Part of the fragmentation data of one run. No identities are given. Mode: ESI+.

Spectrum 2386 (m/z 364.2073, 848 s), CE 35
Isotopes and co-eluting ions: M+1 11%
dominant (over 30%)	215.051 232.940 346.167
intermediate (5 to 30%)	275.234 336.238 347.240 355.055
minor (up to 5%)	165.987 189.190 198.170 221.278 265.077 299.839 305.378 307.773 320.314 330.330 355.950

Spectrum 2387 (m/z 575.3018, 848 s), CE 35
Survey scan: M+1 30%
dominant (over 30%)	443.224 557.290
intermediate (5 to 30%)	217.044 234.106 331.104 342.153 349.198 425.180 539.332 540.232 558.303
minor (up to 5%)	227.118 312.095 313.114 330.130 398.340 428.283 444.148 462.377

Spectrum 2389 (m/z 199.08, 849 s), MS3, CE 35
dominant (over 30%)	171.070
minor (up to 5%)	152.973 187.810

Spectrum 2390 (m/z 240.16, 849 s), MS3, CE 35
dominant (over 30%)	129.079 222.097

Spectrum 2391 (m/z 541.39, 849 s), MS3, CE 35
dominant (over 30%)	523.423
intermediate (5 to 30%)	240.177 367.275 371.422 388.385 409.901
minor (up to 5%)	268.175 277.154 300.203 353.588 357.286 392.397 413.405 423.556 424.630 428.305 453.146 498.405 506.089 513.563

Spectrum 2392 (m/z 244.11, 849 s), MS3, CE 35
dominant (over 30%)	147.047 227.168
intermediate (5 to 30%)	129.965 226.128
minor (up to 5%)	129.057 198.061

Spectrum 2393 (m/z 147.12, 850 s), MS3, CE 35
dominant (over 30%)	130.037
minor (up to 5%)	100.826

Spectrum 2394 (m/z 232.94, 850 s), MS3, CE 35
dominant (over 30%)	215.138

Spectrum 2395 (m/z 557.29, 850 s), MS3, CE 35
dominant (over 30%)	331.214
intermediate (5 to 30%)	244.009 444.365 539.330 540.374
minor (up to 5%)	227.167 285.123 314.184 425.165 443.273

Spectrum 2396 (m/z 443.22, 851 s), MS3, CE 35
dominant (over 30%)	217.125 342.245
intermediate (5 to 30%)	199.144 227.089 312.160 330.170 415.380 425.298
minor (up to 5%)	171.020 267.351 302.955 340.035

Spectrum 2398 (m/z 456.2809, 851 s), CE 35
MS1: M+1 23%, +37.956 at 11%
dominant (over 30%)	244.116
minor (up to 5%)	227.057

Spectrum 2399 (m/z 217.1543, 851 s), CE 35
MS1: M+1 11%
dominant (over 30%)	72.008 171.028 199.061
intermediate (5 to 30%)	118.072
minor (up to 5%)	189.039

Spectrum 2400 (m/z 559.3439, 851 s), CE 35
dominant (over 30%)	240.100 258.068 260.178 300.036 371.371 389.215 428.291 541.429
intermediate (5 to 30%)	171.023 222.173 341.235 358.253 359.287 367.187 410.180 446.432 513.418 523.471 524.391 540.529
minor (up to 5%)	356.435 542.485

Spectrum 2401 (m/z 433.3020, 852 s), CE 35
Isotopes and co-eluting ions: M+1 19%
dominant (over 30%)	269.158 414.916 415.684
intermediate (5 to 30%)	217.215 224.087 247.282 252.205 256.234 271.162 279.282 286.171 301.165 304.268 314.281 337.978 343.371 350.421 351.341 377.310 389.448 405.159 424.284

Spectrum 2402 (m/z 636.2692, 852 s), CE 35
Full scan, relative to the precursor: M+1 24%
dominant (over 30%)	324.857 325.952 486.862 487.903 619.382
intermediate (5 to 30%)	244.155 342.707 359.269 448.453 491.244 504.657 505.814 517.483 583.357 593.444 603.079 618.396 620.306 628.420
minor (up to 5%)	306.703 449.395 450.429

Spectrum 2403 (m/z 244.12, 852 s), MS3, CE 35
dominant (over 30%)	147.004 227.110
intermediate (5 to 30%)	129.978 226.250
minor (up to 5%)	198.177

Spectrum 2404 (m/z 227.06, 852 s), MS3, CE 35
dominant (over 30%)	70.112 199.012 222.852

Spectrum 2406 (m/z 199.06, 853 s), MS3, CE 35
dominant (over 30%)	170.997
minor (up to 5%)	142.945

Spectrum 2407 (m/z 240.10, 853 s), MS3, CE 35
dominant (over 30%)	129.031 222.107
minor (up to 5%)	139.070 195.078

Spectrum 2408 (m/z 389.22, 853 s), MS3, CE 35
dominant (over 30%)	371.228
intermediate (5 to 30%)	240.153 258.133
minor (up to 5%)	222.123 353.006

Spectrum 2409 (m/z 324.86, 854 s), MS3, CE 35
dominant (over 30%)	288.981

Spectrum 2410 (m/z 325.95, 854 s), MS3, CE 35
dominant (over 30%)	159.296 162.990

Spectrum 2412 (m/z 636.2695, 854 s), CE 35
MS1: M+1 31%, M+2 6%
dominant (over 30%)	324.946 486.847
intermediate (5 to 30%)	289.077 306.786 324.295 342.309 343.045 504.747 618.307
minor (up to 5%)	244.138 245.077 270.859 358.159 450.932 583.426 617.603

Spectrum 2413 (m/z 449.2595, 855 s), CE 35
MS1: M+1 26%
dominant (over 30%)	316.073 431.262
intermediate (5 to 30%)	217.226 240.200 249.135 258.140 262.858 276.276 317.128 328.904 332.028 370.884 413.435 414.346 430.316 432.323 440.429
minor (up to 5%)	201.119 231.094 288.218 289.153 329.866

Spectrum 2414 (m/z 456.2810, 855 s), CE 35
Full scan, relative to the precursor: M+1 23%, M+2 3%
dominant (over 30%)	244.156
intermediate (5 to 30%)	245.143
minor (up to 5%)	227.077

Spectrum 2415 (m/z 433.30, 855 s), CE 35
dominant (over 30%)	245.206 415.193 423.951
intermediate (5 to 30%)	219.248 227.144 234.224 247.129 251.211 252.293 286.149 302.250 397.217 398.322 416.312 424.746
minor (up to 5%)	174.944 243.961 301.031 318.199 339.196 344.232 375.342

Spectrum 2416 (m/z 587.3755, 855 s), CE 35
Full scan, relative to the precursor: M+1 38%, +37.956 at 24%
dominant (over 30%)	359.226 474.419 568.409 569.391
intermediate (5 to 30%)	245.218 341.281 342.380 357.153 358.196 375.319 412.296 422.359 440.331 441.409 456.297 473.531 534.697 551.469 552.466 570.377 576.166 578.438

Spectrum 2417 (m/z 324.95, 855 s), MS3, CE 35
dominant (over 30%)	162.893
intermediate (5 to 30%)	145.009 252.848 288.926

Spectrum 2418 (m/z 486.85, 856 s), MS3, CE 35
dominant (over 30%)	469.544

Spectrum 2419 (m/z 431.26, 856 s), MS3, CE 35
dominant (over 30%)	201.215 213.269 229.247 285.421 327.250 337.278 353.237 413.294 414.219
intermediate (5 to 30%)	178.463 187.796 217.016 233.254 252.128 257.949 300.252 341.011 344.221

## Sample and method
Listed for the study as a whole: food metagenome, blank sample
Instrument: LTQ-FT (Thermo Fisher Scientific)
Run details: food: Natto; organism: food metagenome
Study: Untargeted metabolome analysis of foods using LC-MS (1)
